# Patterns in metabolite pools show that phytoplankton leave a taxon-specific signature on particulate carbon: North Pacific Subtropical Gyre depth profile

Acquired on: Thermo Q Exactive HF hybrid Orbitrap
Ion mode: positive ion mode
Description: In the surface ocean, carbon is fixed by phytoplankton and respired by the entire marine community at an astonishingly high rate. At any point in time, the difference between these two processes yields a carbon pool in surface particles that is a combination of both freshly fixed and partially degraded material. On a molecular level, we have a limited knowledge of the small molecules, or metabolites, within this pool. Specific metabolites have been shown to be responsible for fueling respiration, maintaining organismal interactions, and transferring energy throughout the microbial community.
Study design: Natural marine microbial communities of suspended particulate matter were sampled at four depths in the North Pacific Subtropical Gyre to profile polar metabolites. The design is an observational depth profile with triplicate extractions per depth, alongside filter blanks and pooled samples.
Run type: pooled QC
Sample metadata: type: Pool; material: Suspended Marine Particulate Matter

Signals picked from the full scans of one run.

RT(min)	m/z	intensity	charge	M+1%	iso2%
0.74	201.056	1.9e5	-	-	-
0.74	300.896	1.9e5	-	-	-
0.74	268.961	1.6e5	-	-	-
0.74	255.944	1.6e5	-	-	-
0.74	102.971	1.5e5	-	-	-
0.74	208.040	1.1e5	-	-	-
0.74	175.119	3.5e5	-	-	-
0.74	190.108	3.4e5	-	-	-
0.74	262.050	3.3e5	-	-	-
0.74	143.049	2.6e5	-	-	-
0.74	258.981	2.6e5	-	-	-
0.74	280.993	2.4e5	-	-	-
0.74	257.977	2.3e5	-	-	-
0.74	297.925	1.9e5	-	-	-
0.74	170.069	1.8e5	-	-	-
0.74	269.106	1.8e5	-	-	-
0.74	232.908	1.8e5	-	-	-
0.74	243.997	1.4e5	-	-	-
0.74	174.113	1.2e5	-	-	-
0.74	192.024	1.1e5	-	-	-
0.74	256.899	1.1e5	-	-	-
0.75	347.145	3.6e5	-	-	-
0.75	283.163	2.9e5	-	-	-
0.75	145.061	2.1e5	-	-	-
0.75	191.074	1.4e5	-	-	-
0.75	273.916	1.3e5	-	-	-
0.75	211.080	1.3e5	-	-	-
0.75	267.095	1.1e5	-	-	-
0.75	346.889	1.0e5	-	-	-
0.75	209.084	2.5e5	-	-	-
0.75	148.061	2.5e5	-	-	-
0.75	270.965	2.4e5	-	-	-
0.75	176.554	2.2e5	-	-	-
0.75	247.949	1.9e5	-	-	-
0.75	148.097	1.8e5	-	-	-
0.75	291.069	1.7e5	-	-	-
0.75	121.032	1.6e5	-	-	-
0.75	229.938	1.5e5	-	-	-
0.75	202.874	1.0e5	-	-	-
0.75	173.092	9.9e4	-	-	-
